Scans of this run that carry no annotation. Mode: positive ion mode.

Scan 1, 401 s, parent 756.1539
124.9984 3
146.9842 2
184.0732 100
502.3282 2
570.5245 10
597.4737 3
614.5323 4
615.5064 6
694.5151 12
721.4764 9
731.5699 5
731.5967 37
732.5635 4
734.5659 3
746.5336 3
753.5811 77

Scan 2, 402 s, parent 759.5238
86.0976 2
124.9999 7
184.0726 100
185.0758 43
497.3424 2
757.1413 9

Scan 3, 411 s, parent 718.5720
184.0729 23
577.5167 75
718.5626 100

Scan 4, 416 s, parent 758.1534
124.9997 3
184.0730 100

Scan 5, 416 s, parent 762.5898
124.9995 1
184.0726 32
185.0761 14
186.0773 6
760.1539 2
762.5836 100

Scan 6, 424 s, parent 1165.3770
184.0728 16
734.5690 6
758.5708 10
759.5709 4
760.5814 100
761.5849 16
782.5391 2
782.5756 5
783.5677 4
784.5878 13
786.5957 37
787.6024 8
808.5823 3
809.5824 4
810.6016 58
811.5679 3
811.5997 4
1165.3641 15

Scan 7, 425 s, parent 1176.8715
184.0734 16
746.6105 5
760.5839 27
761.5788 14
771.6068 7
772.5866 11
773.5817 7
782.5685 18
783.5810 6
784.5688 5
786.5985 100
787.6016 23
788.5988 9
808.5775 17
810.6006 15
811.6079 8
832.5862 7
1176.8577 67

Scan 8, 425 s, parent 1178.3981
184.0723 20
758.5670 3
759.5622 2
760.5809 87
761.5814 12
782.5620 3
783.5696 4
784.5834 9
785.5774 3
786.5994 100
787.6014 21
788.6041 4
808.5797 7
809.5716 6
810.5963 95
811.5761 4
811.6057 8
1178.3840 12

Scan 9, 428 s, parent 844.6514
184.0730 17
786.5984 100

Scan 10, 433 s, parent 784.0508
124.9994 3
184.0729 100
185.0763 6
600.5032 2
724.4933 3
760.5804 6
761.5840 13
762.5887 15
763.5917 8
764.5934 2

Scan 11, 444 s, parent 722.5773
184.0728 5
579.5328 10
580.5358 14
581.5383 100

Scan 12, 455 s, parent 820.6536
184.0732 48
762.5984 100
811.6651 3
812.6154 5

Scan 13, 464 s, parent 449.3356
59.0627 53
419.3051 5
419.3195 11
449.3390 100

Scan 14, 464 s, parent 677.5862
59.0627 33
579.5440 9
617.1931 14
677.5828 100

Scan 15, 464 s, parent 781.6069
184.0738 4
389.2870 3
389.3064 6
390.3124 8
392.2892 3
393.2916 4
598.4917 2
598.5468 11
640.5362 2
640.5707 6
722.4563 2
722.4866 2
722.5121 2
722.5499 16
758.5684 2
759.5551 3
763.6000 2
781.5963 100

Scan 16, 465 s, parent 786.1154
125.0001 3
184.0726 100
767.6340 3

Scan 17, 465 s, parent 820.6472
184.0728 39
761.5380 4
762.5958 100

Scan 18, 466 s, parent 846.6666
184.0734 15
788.6116 100

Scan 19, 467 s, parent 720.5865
184.0728 19
579.5320 34
720.5775 100

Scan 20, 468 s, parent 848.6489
184.0730 15
789.6151 2
790.6207 11
845.9287 1
848.6492 100

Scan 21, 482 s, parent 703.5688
184.0734 46
703.5737 100

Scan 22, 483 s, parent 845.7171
184.0732 16
787.6625 100
845.7209 11

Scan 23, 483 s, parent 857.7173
59.0624 2
184.0728 31
385.2727 2
754.5275 3
781.6772 4
792.5559 3
798.6221 7
799.6320 52
799.6618 100
826.6122 3
857.7200 43

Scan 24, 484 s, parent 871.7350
184.0734 18
813.6841 100
871.7376 13

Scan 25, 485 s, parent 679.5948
59.0625 38
679.5971 100

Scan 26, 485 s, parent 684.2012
147.0667 2
149.0479 1
207.0330 2
221.0810 4
267.0010 2
281.0525 3
295.1025 1
341.0174 15
355.0689 12
359.0187 1
359.0302 2
400.9864 3
429.0850 25
474.9926 1
489.0560 2
651.1302 1
667.2075 1
684.2006 100

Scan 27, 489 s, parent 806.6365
184.0732 27
185.0743 2
361.2814 3
387.2913 4
446.3403 1
604.5907 4
623.4850 7
623.5103 7
665.5795 2
665.5936 3
747.4882 11
748.5876 3
748.6113 7
748.6497 3
777.1136 5
788.5641 2
803.9842 2
806.6389 100

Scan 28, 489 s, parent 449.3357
59.0622 96
419.3066 19
449.3348 100

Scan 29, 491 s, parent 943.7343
413.2642 100
553.4580 31
678.5446 2
943.7360 41

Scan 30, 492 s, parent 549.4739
107.0494 15
108.0523 5
149.0598 42
150.0629 16
163.1114 6
164.1153 3
167.0704 22
168.0737 7
205.1230 2
219.1766 3
419.3505 25
420.3542 73
475.4139 16
476.4166 100
532.4784 18

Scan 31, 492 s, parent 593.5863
59.0632 24
309.3152 18
310.3135 100
327.3408 72

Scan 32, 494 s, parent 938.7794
149.0239 17
149.0599 3
167.0343 7
167.0716 3
261.1488 2
279.1611 8
391.2821 100
408.3074 5
419.3497 21
475.4150 39
531.4780 5
548.5026 49
851.6411 6
851.6731 2
938.7667 25

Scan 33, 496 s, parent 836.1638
146.9820 2
184.0725 2
652.5965 81
653.5956 13
776.5889 100
777.5931 24
832.9836 2
836.1657 9

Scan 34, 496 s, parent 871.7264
184.0727 18
811.6575 3
813.6747 100
871.7341 18

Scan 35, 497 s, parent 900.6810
184.0732 13
813.5980 1
813.6809 19
842.6415 1
900.6746 100

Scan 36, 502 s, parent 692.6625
59.0626 11
184.0722 2
369.3473 3
417.8152 3
418.3152 2
426.3198 3
426.8190 7
427.3239 10
577.5153 5
581.2304 6
616.6128 2
632.4475 5
657.5607 5
674.6279 5
675.5783 9
675.6122 5
675.6732 3
692.6656 100

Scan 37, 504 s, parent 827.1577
184.0717 20
185.0796 1
264.2729 1
601.6135 2
612.6222 1
613.6134 1
618.6290 2
630.6118 2
643.6067 2
764.5886 1
766.5744 1
767.5953 3
797.1212 3
797.6071 4
797.6324 5
818.6958 1
823.6668 1
827.1566 100

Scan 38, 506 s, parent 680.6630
59.0629 14
264.2632 1
383.1393 1
439.1920 1
495.2350 1
495.2634 4
551.3201 7
604.5672 1
604.5928 1
604.6157 1
607.3479 1
607.3917 7
622.6026 2
662.6473 1
663.4532 20
680.6587 100

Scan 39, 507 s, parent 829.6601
184.0727 86
185.0764 18
640.5902 10
646.4610 4
652.5639 4
652.5994 5
764.5791 12
764.6021 9
769.5942 8
771.5649 6
776.5896 24
809.6752 6
811.6677 4
811.6936 4
811.7049 3
823.6620 100
824.6608 13
826.6553 16

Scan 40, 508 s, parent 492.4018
102.1281 100
149.0220 5
240.0275 2
251.0488 6
307.1065 25
363.1710 50
419.2254 30
419.2425 13
475.2910 74

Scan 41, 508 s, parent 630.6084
252.2763 4
264.2661 47
282.2851 10
600.6212 4
612.6075 19
630.6152 100

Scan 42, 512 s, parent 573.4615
59.0618 100
412.3494 27

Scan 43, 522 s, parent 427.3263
86.0977 2
93.0712 2
118.9215 4
136.9272 2
162.9440 11
166.0573 1
180.9554 3
222.0153 2
262.9828 2
264.2628 8
295.2081 2
339.0474 2
344.9685 2
357.0522 2
402.3025 1
418.3226 30
418.8109 3
427.3293 100

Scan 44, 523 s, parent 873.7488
184.0728 18
786.5937 4
814.5803 3
815.6938 100
873.7397 19

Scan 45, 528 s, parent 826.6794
184.0726 75
643.6176 2
654.6100 13
767.5959 10
768.5875 3
778.6015 26
779.6100 3
808.6879 3
815.6961 100
816.7040 7
821.1553 3

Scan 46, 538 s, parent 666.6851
59.0635 9
155.0702 3
217.1047 5
278.2840 13
279.2875 18
280.2896 9
297.2997 5
311.2932 31
368.3892 3
369.3571 9
605.2758 3
617.5874 4
630.6359 12
648.6525 100
649.3058 44
649.4955 3
649.5575 5
664.5115 4

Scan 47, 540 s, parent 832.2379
147.0656 1
184.0710 3
221.0824 4
266.9987 1
281.0509 8
295.1075 1
341.0193 3
355.0699 20
415.0321 3
429.0816 3
429.0960 1
503.1082 3
577.1237 1
649.5123 1
773.5007 1
773.5287 1
815.2147 1
832.2374 100

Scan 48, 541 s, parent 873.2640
59.0622 6
184.0711 5
668.5984 1
672.6353 1
674.6280 1
786.5983 14
812.9343 1
813.5568 2
814.5829 2
815.6936 18
824.6398 1
832.5966 1
837.6479 1
843.6531 1
873.2606 100

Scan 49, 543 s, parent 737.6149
59.0630 5
88.1130 63
179.0035 1
264.2668 6
282.2820 3
432.2838 2
579.5457 2
614.5918 2
614.6188 2
632.6354 39
650.6365 15
702.5706 15
720.4937 1
720.5458 1
720.5870 5
735.3831 3
735.4218 1
737.6104 100

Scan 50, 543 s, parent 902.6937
184.0732 11
629.4675 1
719.6153 1
801.6863 1
815.6991 24
842.5986 1
842.6219 1
843.6126 5
844.6869 1
867.7047 1
871.6357 1
872.6366 1
885.7471 1
902.6931 100

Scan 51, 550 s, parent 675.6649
360.3514 25
640.6260 100
658.6351 3
675.6602 13

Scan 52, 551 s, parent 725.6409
59.0630 13
60.0666 1
88.1120 2
135.1139 1
301.1296 2
335.1224 12
335.1361 2
369.3310 6
370.3542 1
413.2715 7
542.4966 2
628.5018 9
665.6315 6
665.6445 9
666.4715 8
707.6667 1
708.6714 2
725.6425 100

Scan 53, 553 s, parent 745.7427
88.0759 3
88.1130 76
184.0742 2
745.7359 100

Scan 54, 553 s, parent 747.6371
59.0628 9
88.1125 38
89.0717 1
89.0812 1
89.1165 11
90.0947 2
103.1286 1
184.0728 8
185.0745 2
360.3354 1
641.6133 8
641.6494 4
681.6037 3
681.6221 3
687.6119 1
745.2938 2
747.6323 100

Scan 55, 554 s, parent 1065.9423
149.0231 14
167.0339 4
261.1486 3
279.1595 7
360.3503 5
391.2831 100
408.3078 4
640.6246 70
658.6354 4
675.6637 28
1065.9392 23

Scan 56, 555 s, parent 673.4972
358.3395 15
370.3592 2
520.0013 2
636.8976 2
638.6157 100
639.6228 2

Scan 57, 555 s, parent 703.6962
59.0617 1
124.9997 1
184.0731 22
335.2126 1
343.2591 1
344.2548 1
360.3697 1
369.3611 1
640.6165 1
685.5739 1
701.3003 1
701.4722 1
703.6908 100

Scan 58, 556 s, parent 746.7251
88.1129 100
89.0718 4
89.1155 13
102.1284 5
184.0726 16
360.3532 2
640.6238 16
680.6389 12
686.6298 6
687.6727 3

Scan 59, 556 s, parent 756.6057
184.0748 2
337.2411 15
355.2505 4
397.2917 2
416.3065 1
418.3307 1
427.3318 1
696.5861 28
714.5966 1
754.2254 1
756.6069 100

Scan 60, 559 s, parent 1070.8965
413.2650 94
663.4522 3
680.6191 100
1070.8903 90

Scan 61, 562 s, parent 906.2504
147.0671 1
184.0724 5
221.0848 4
281.0529 5
295.0982 2
299.0594 1
341.0182 4
355.0683 13
400.9843 1
415.0432 1
429.0880 17
503.1049 3
818.7166 1
846.5677 1
870.7610 1
889.2333 2
903.3455 3
906.2558 100

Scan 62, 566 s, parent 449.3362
59.0620 100
449.3373 67

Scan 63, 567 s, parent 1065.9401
113.1331 5
149.0223 13
167.0328 5
261.1483 4
279.1578 9
360.3452 4
391.2801 100
408.3126 4
639.6124 2
640.6237 79
658.6290 9
675.6378 13
675.6639 21
779.6127 2
1065.9331 35

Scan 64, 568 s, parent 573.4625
59.0622 21
384.3242 2
414.2576 4
538.4503 4
573.4620 100

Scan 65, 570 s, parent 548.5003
102.1301 5
107.0486 17
123.0097 2
149.0585 32
163.1107 7
167.0705 22
205.1168 2
222.9919 3
419.3337 11
419.3543 62
451.3746 2
468.3974 4
475.4112 95
489.2283 5
489.2586 14
531.4058 10
531.4708 20
548.4977 100

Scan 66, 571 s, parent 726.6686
59.0643 2
88.1135 11
335.1257 3
336.3132 2
369.3336 3
414.2546 4
439.3778 3
453.3880 5
467.4030 5
481.4283 12
495.4324 2
509.4616 9
537.4866 4
543.5046 2
667.4766 3
685.4283 2
708.6981 5
726.6651 100

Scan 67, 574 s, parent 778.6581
193.0163 3
209.0109 4
221.0477 18
225.0067 2
237.0415 9
253.0380 3
461.2912 7
473.3283 23
479.3076 5
489.3239 3
491.3418 15
725.6007 6
731.5837 3
743.6186 100
760.6384 3
760.7183 3
761.6312 26
778.6573 92

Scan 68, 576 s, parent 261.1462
54.9933 4
71.9514 3
98.9765 100
99.9796 29
113.0580 6
140.0010 33
140.9958 6
141.0041 4
158.9960 35
159.0041 11
159.0347 18
159.9992 38
160.0320 11
178.0110 12
200.0593 5
201.0647 10
220.0580 3
242.9291 3

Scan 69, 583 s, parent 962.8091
88.1127 11
184.0720 1
593.0354 1
599.5096 1
601.5136 1
651.5315 14
902.6063 2
902.7074 1
904.7316 2
927.7544 1
944.7736 1
945.7198 2
945.7933 1
962.8003 100

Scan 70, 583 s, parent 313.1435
91.0527 59
149.0241 100
205.0860 83
271.9364 22

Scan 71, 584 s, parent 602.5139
88.1134 44
212.1186 29
555.2678 7
584.5874 8
602.5161 100

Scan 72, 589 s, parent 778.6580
221.0482 24
237.0430 15
461.2844 7
461.2988 5
473.3268 28
479.3058 4
491.3359 16
505.4219 5
507.4382 6
519.4379 7
521.4517 5
577.5180 17
731.5873 10
743.6136 100
761.5869 5
761.6193 20
761.6479 9
778.6557 96

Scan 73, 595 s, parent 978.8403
102.1278 21
369.3454 1
597.4790 2
599.4980 2
691.5024 1
831.6907 1
835.6739 1
849.6971 2
859.5501 1
919.5992 1
925.7668 5
943.7459 1
943.7966 8
943.8275 1
961.7834 4
961.8043 1
961.8254 3
978.8401 100

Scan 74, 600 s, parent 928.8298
74.0977 1
88.1136 3
102.1279 22
291.2308 2
603.5282 2
817.5023 2
831.5315 2
835.5213 1
849.5204 1
863.5864 4
869.6304 2
893.6158 2
893.6608 2
899.2075 1
911.7313 12
911.8455 1
925.7792 2
928.8215 100

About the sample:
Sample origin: Homo sapiens
Clinical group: control
Material: plasma
Dataset: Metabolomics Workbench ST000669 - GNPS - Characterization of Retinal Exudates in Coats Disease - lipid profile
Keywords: Metabolomics Workbench, ST000669, MS analysis
